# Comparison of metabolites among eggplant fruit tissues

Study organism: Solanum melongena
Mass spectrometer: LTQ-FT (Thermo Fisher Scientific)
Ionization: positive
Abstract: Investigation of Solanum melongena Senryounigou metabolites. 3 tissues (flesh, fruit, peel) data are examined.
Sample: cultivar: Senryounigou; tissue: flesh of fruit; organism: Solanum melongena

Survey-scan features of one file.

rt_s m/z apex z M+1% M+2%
2432 507.271 2.0e3 - - -
2432 376.019 1.7e3 - - -
2432 508.276 1.1e3 - - -
2432 810.394 1.1e3 - - -
2432 1133.792 6.3e2 - - -
2434 469.354 2.4e3 - - -
2434 378.041 2.3e3 - - -
2434 304.640 1.3e3 - - -
2434 1133.709 1.1e3 - - -
2434 405.198 8.7e2 - - -
2434 189.015 7.7e2 - - -
2434 850.547 7.0e2 - - -
2434 685.512 5.7e2 - - -
2437 391.284 2.2e3 - - -
2437 551.854 1.8e3 - - -
2437 378.016 1.7e3 - - -
2437 1126.688 8.5e2 - - -
2437 308.001 7.6e2 - - -
2437 1123.583 7.4e2 - - -
2440 574.491 1.1e3 - - -
2440 1124.515 1.1e3 - - -
2440 608.273 9.9e2 - - -
2440 746.529 8.2e2 - - -
2440 708.486 7.9e2 - - -
2443 834.522 1.9e3 - - -
2443 1139.479 7.2e2 - - -
2445 611.287 1.3e3 - - -
2445 249.206 1.1e3 - - -
2445 1118.552 8.8e2 - - -
2445 707.518 8.4e2 - - -
2445 550.830 6.9e2 - - -
2448 469.354 2.8e3 - - -
2448 1102.582 1.0e3 - - -
2448 1101.824 7.2e2 - - -
2450 499.326 2.4e3 - - -
2450 1118.642 1.6e3 1 58 -
2450 378.041 1.4e3 - - -
2452 376.019 1.5e3 - - -
2452 235.169 8.6e2 - - -
2454 455.282 2.4e3 - - -
2454 454.313 2.3e3 - - -
2454 1160.750 1.9e3 - - -
2454 378.016 1.9e3 - - -
2454 559.344 1.1e3 - - -
2454 227.150 1.1e3 - - -
2454 1140.577 9.4e2 - - -
2455 1218.827 2.4e3 - - -
2455 1138.766 2.1e3 1 68 -
2455 970.623 1.9e3 - - -
2455 907.633 1.9e3 - - -
2455 377.041 1.8e3 - - -
2455 260.152 1.7e3 - - -
2455 1118.598 1.3e3 - - -
2455 260.661 1.1e3 - - -
2455 522.432 1.1e3 - - -
2457 973.687 2.7e3 - - -
2457 973.500 2.6e3 - - -
2457 907.609 2.5e3 - - -
2457 973.534 1.9e3 - - -
2457 1118.630 1.8e3 - - -
2457 1139.698 1.7e3 - - -
2457 173.446 1.6e3 - - -
2457 260.181 1.6e3 2 52 -
2457 520.420 1.3e3 - - -
2459 1118.773 2.6e3 1 64 -
2459 1039.570 2.5e3 1 100 -
2459 173.443 2.5e3 - - -
2459 173.447 2.4e3 - - -
2459 260.180 2.2e3 2 37 -
2459 173.442 1.8e3 - - -
2459 1142.657 1.7e3 - - -
2459 1132.705 1.6e3 1 92 -
2459 1139.559 1.4e3 - - -
2459 260.184 9.7e2 - - -
2461 173.443 2.7e3 - - -
2461 173.445 2.3e3 - - -
2461 376.048 2.0e3 - - -
2461 609.268 1.8e3 - - -
2461 1139.740 1.8e3 - - -
2461 173.440 1.5e3 - - -
2463 1264.834 2.5e3 1 85 -
2463 173.448 2.2e3 - - -
2463 1102.619 1.5e3 - - -
2463 173.449 1.5e3 - - -
2463 1118.855 1.0e3 - - -
2463 745.541 9.6e2 - - -
2465 520.257 2.4e3 - - -
2465 520.412 2.0e3 - - -
2465 1139.571 1.5e3 - - -
2465 1226.750 1.5e3 - - -
2465 378.045 1.4e3 - - -
2465 260.674 1.3e3 - - -
2467 1146.756 1.9e3 - - -
2467 520.231 1.3e3 - - -
2467 379.030 7.8e2 - - -
2469 1140.616 1.5e3 - - -
2469 810.440 1.4e3 - - -
2469 1226.859 9.5e2 - - -
2469 520.451 9.4e2 - - -
2469 685.499 8.5e2 - - -
2472 810.351 8.3e2 - - -
2474 708.486 1.1e3 - - -
2474 1124.589 8.4e2 - - -
2477 1132.648 8.9e2 - - -
2479 834.521 2.4e3 - - -
2479 1101.640 1.1e3 - - -
2479 1147.758 9.5e2 - - -
2481 1123.708 1.9e3 - - -
2481 266.232 1.3e3 - - -
2481 378.051 7.3e2 - - -
2484 1133.834 9.9e2 - - -
2484 714.473 7.1e2 - - -
2487 699.496 2.6e3 - - -
2487 745.485 1.1e3 - - -
2487 686.452 6.1e2 - - -
2487 1124.607 5.5e2 - - -
2489 711.496 2.7e3 - - -
2489 559.353 1.0e3 - - -
2492 811.919 1.6e3 - - -
2492 745.523 1.2e3 - - -
2492 382.029 1.1e3 - - -
2492 235.168 7.6e2 - - -
2492 540.592 5.9e2 - - -
2495 728.523 1.5e3 - - -
2495 700.490 1.4e3 - - -
2495 684.468 1.2e3 - - -
2495 1124.515 1.1e3 - - -
2495 810.328 1.0e3 - - -
2495 188.017 9.3e2 - - -
2495 198.185 6.3e2 - - -
2498 707.487 1.4e3 - - -
2498 1121.730 1.0e3 - - -
2498 717.527 9.6e2 - - -
2498 745.466 9.5e2 - - -
2498 1124.783 7.6e2 - - -
2498 378.008 5.8e2 - - -
2500 236.184 2.6e3 - - -
2500 811.442 9.3e2 - - -
2500 784.585 8.8e2 - - -
2500 611.286 8.1e2 - - -
2500 741.472 6.5e2 - - -
2500 725.477 6.0e2 - - -
2503 235.177 2.3e3 - - -
2503 763.532 2.0e3 - - -
2503 295.221 1.8e3 - - -
2503 1102.582 1.0e3 - - -
2503 236.187 6.7e2 - - -
2506 378.016 2.1e3 - - -
2506 1123.592 1.4e3 - - -
2506 304.634 1.4e3 - - -
2506 609.230 1.1e3 - - -
2506 609.243 9.5e2 - - -
2506 610.298 9.5e2 - - -
2506 610.309 8.6e2 - - -
2508 1118.775 2.1e3 - - -
2508 376.019 1.8e3 - - -
2508 707.398 1.7e3 1 45 -
2508 850.545 1.6e3 - - -
2508 708.435 1.2e3 - - -
2508 1140.703 1.1e3 - - -
2508 1124.626 7.2e2 - - -
2508 756.536 7.1e2 - - -
2511 703.510 2.2e3 - - -
2511 707.416 1.5e3 - - -
2511 1123.761 1.3e3 - - -
2511 405.200 7.8e2 - - -
2511 725.461 7.4e2 - - -
2514 716.523 1.7e3 - - -
2514 574.492 1.3e3 - - -
2514 1123.510 1.1e3 - - -
2514 380.027 9.2e2 - - -
2514 1140.569 9.0e2 - - -
2517 377.041 1.9e3 - - -
2517 833.566 8.7e2 - - -
2519 707.476 1.8e3 - - -
2519 1118.601 1.1e3 - - -
2519 724.529 1.1e3 - - -
2522 378.016 1.8e3 - - -
2522 1125.713 9.7e2 - - -
2522 380.018 6.4e2 - - -
2525 469.354 2.7e3 - - -
2525 743.486 1.4e3 - - -
2525 724.457 9.4e2 - - -
2525 810.829 9.3e2 - - -
2525 810.350 6.6e2 - - -
2527 1132.706 1.6e3 - - -
2527 700.501 1.1e3 - - -
2530 1118.646 1.0e3 - - -
2530 1124.763 8.2e2 - - -
2530 304.643 7.0e2 - - -
2530 708.418 6.4e2 - - -
2532 260.165 2.7e3 - - -
2532 376.032 1.6e3 - - -
2532 1101.825 9.3e2 1 102 -
2532 708.502 8.0e2 - - -
2532 378.052 6.2e2 - - -
2535 433.235 2.5e3 - - -
2535 376.019 1.8e3 - - -
2535 309.998 1.4e3 - - -
2535 380.042 1.0e3 - - -
